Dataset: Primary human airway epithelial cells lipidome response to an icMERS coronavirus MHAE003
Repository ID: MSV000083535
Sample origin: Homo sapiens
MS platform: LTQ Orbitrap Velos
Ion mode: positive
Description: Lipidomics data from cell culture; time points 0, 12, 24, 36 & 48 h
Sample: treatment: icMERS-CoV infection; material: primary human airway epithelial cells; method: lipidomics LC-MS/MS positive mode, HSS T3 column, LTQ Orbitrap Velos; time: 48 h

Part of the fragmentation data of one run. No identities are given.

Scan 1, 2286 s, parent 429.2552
Tall: m/z 373.341	374.358
Medium: m/z 342.223
Short: m/z 319.258	321.146	375.238

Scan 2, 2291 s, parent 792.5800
Tall: m/z 227.266	775.773
Medium: m/z 774.867
Short: m/z 228.097	487.508

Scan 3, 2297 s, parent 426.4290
Tall: m/z 370.395	409.502
Medium: m/z 127.139	369.418
Short: m/z 258.313	381.469

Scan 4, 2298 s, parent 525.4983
Tall: m/z 469.390	507.471	508.487
Medium: m/z 255.251	462.559	465.517	467.543	479.714	493.657	509.180	517.005
Short: m/z 466.496	470.147

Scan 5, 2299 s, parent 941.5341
Tall: m/z 283.019	681.505
Medium: m/z 511.338	663.498	771.369
Short: m/z 441.240	529.351	699.508

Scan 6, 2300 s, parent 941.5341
Tall: m/z 771.601	907.770	923.786
Medium: m/z 663.755	681.728
Short: m/z 741.655	759.582	856.844	905.832

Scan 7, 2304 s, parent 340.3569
Tall: m/z 74.077	242.253
Medium: m/z 137.178	153.045	155.836	266.725	303.943	321.792
Short: m/z 154.122	263.331	288.012

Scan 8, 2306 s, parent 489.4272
Tall: m/z 433.416	443.668	453.523	470.850	472.579
Medium: m/z 205.074	223.162	307.377	321.249	349.419	357.652	363.413	367.452	401.191	403.423	413.490	415.453	419.363	432.519	444.473	457.432	481.017

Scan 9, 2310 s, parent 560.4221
Tall: m/z 473.460	515.496	541.564	542.587
Medium: m/z 441.392	442.403	497.551	498.545	502.613	503.610	504.465	543.481
Short: m/z 308.286	417.455	443.190	447.538	459.483	475.379	485.422	486.420	499.568	500.508	501.545	505.292	514.556	516.538	525.672	527.591	551.666

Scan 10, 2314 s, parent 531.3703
Tall: m/z 473.411
Medium: m/z 513.608	514.685
Short: m/z 474.711	487.674	515.498

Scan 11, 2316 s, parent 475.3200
Tall: m/z 362.196	363.199	419.262
Medium: m/z 361.192	418.259
Short: m/z 113.904	131.851	146.882	382.962	425.395

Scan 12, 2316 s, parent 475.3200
Tall: m/z 418.443	419.429
Medium: m/z 417.484
Short: m/z 362.372	363.356	457.693

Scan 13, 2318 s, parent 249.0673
Tall: m/z 152.054	175.187	176.075	189.216	191.154	232.269
Medium: m/z 123.011	136.017	153.199	161.128	165.107	220.262

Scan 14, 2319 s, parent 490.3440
Tall: m/z 473.579
Medium: m/z 455.669	474.546
Short: m/z 431.531	435.525	445.650

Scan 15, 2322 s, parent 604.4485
Tall: m/z 132.138
Medium: m/z 361.177	492.393
Short: m/z 106.011	114.098	153.913	178.985	370.052	465.524	541.512

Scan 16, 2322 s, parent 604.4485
Tall: m/z 132.152	586.776
Medium: m/z 473.523	491.583	517.665	541.701	544.659	546.769	547.897	559.626	587.559
Short: m/z 529.828	548.812	569.437	585.864	590.007

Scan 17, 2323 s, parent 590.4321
Tall: m/z 116.107	118.123
Medium: m/z 117.110	311.257
Short: m/z 94.002	106.928	133.085	171.085	291.231	296.204	345.141	346.880	361.181	377.952	493.828	575.483

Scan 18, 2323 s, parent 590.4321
Tall: m/z 280.224	545.513	572.636	573.579
Medium: m/z 447.770	449.348	473.523	474.501	478.572	505.432	527.503	529.799	530.740	531.758	532.648	534.036	534.701	571.696	574.693	575.696
Short: m/z 341.985	450.236	476.476	490.662	492.740	503.568	515.497	518.770	543.810	544.898	546.480	548.339	553.682	555.043	555.793	582.183

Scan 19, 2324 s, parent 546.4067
Tall: m/z 473.485	489.763
Medium: m/z 474.501	476.493	490.482	527.707	528.651	529.572
Short: m/z 446.522	488.095	501.593	503.267

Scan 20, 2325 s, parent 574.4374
Tall: m/z 473.444	474.449	475.461	476.450	518.595	519.568	556.629	557.636
Medium: m/z 501.534	515.516	516.608	517.549	529.695	530.559	538.756	539.706	558.560
Short: m/z 237.214	265.211	323.363	363.450	419.344	435.410	463.532	502.595	503.592	510.459	511.730	513.652	514.736	520.606	528.561	531.723

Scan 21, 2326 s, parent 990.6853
Tall: m/z 852.028	878.900	905.652	942.159	946.733	972.821
Medium: m/z 441.784	479.311	663.317	697.573	747.939	770.885	809.071	816.683	822.897	836.687	838.905	854.714	868.884	869.819	873.561	878.139	892.883	898.009	898.787	900.073	912.489	915.253	928.929	930.744	932.164	932.913	944.690	947.808	964.024	973.658

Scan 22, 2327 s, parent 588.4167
Tall: m/z 473.532	530.632	532.680	569.779	570.728
Medium: m/z 447.810	474.438	475.458	476.386	486.371	503.468	513.415	516.858	518.680	525.636	526.499	527.756	528.663	529.613	531.575	543.692	544.649	546.617	552.909	571.627
Short: m/z 285.273	306.353	353.391	370.457	401.451	410.729	491.475	496.896	510.695	515.560	553.805

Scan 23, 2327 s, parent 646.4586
Tall: m/z 156.142	174.218	628.608
Medium: m/z 629.692
Short: m/z 156.853	541.678	548.735	583.792	590.634

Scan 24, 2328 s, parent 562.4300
Tall: m/z 467.237	475.531	543.758	544.646
Medium: m/z 390.465	473.563	476.558	502.529	503.795	504.657	506.720	517.496	518.607	526.674	545.495
Short: m/z 420.745	435.094	449.522	450.526	487.674	500.587	516.704	520.872	525.726	527.495	528.774	529.622	530.648	535.353

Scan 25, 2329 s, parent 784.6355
Tall: m/z 473.498
Medium: m/z 184.093	417.358	599.767	643.767	725.780	766.737
Short: m/z 654.629	767.772

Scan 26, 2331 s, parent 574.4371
Tall: m/z 473.478	474.501	475.495
Medium: m/z 516.544	518.493	555.663	556.701
Short: m/z 418.695	489.528	515.580	529.484

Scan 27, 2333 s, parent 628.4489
Tall: m/z 156.169	473.441
Medium: m/z 555.626
Short: m/z 343.424	610.704

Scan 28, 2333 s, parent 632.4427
Tall: m/z 160.174	614.629
Medium: m/z 142.155	519.691	520.636	527.532	545.650	613.418
Short: m/z 473.502	518.629	615.685

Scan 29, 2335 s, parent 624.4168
Tall: m/z 568.621	606.693	607.558
Medium: m/z 152.128	295.257	327.306	358.421	360.308	387.262	414.451	457.300	463.404	467.557	473.543	477.287	492.524	503.700	535.735	548.574	549.491	561.918	566.729	567.965	579.765	589.643	608.529
Short: m/z 161.089	190.099	229.261	386.293	475.705	508.394	517.134	526.500	564.708	581.527

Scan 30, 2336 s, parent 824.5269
Tall: m/z 184.073
Medium: m/z 641.508	683.518
Short: m/z 639.494

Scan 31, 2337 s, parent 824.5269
Tall: m/z 639.765	765.744	781.732	806.892
Medium: m/z 184.185	641.798	683.930	701.794	710.765	711.879	712.873	737.741	765.013	788.883	807.827
Short: m/z 255.302	558.637	640.893	682.686	692.763	726.793	739.716	763.787	790.770

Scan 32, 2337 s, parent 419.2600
Tall: m/z 362.196	363.199
Medium: m/z 306.133	307.136
Short: m/z 305.131

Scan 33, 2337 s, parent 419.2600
Tall: m/z 362.390	363.370
Medium: m/z 127.071	275.186	293.245	364.118
Short: m/z 149.151	167.048	361.398

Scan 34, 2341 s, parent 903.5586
Tall: m/z 184.073	227.200	361.178	818.501
Medium: m/z 106.932	166.166	191.145	221.790	256.923	280.008	283.020	447.783	484.286	557.589	580.633	643.524	757.201	762.416	791.548	817.432

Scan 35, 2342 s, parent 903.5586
Tall: m/z 643.752
Short: m/z 643.110	885.784

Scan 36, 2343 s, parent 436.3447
Tall: m/z 419.439
Medium: m/z 391.477

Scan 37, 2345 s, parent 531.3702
Tall: m/z 475.449	513.772
Medium: m/z 213.106	233.197	269.295	357.690	359.420	391.308	431.499	459.849	471.555	472.728	473.795	485.811	499.452	503.832	512.744
Short: m/z 151.100	248.023	280.776	292.365	344.950	377.357	379.470	414.872	418.443	419.669	446.131	450.657	467.567	476.758	484.559

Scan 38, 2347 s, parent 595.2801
Tall: m/z 578.260
Medium: m/z 239.299	322.118	576.663
Short: m/z 539.353

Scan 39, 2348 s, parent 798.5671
Tall: m/z 184.083	780.734
Medium: m/z 657.698	739.598
Short: m/z 390.439	409.400	473.358	764.750

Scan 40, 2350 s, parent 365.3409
Tall: m/z 95.086	97.101	109.101	113.060	123.117	137.132	151.148	155.107
Medium: m/z 107.086	109.065	111.117	121.101	123.081	127.075	135.117	137.096	141.091	151.112	165.127	165.164	169.122	179.143	179.179	183.138	193.158	193.195	197.153	207.174	207.211	211.169	221.190	239.200	263.237	319.336	329.320	347.331
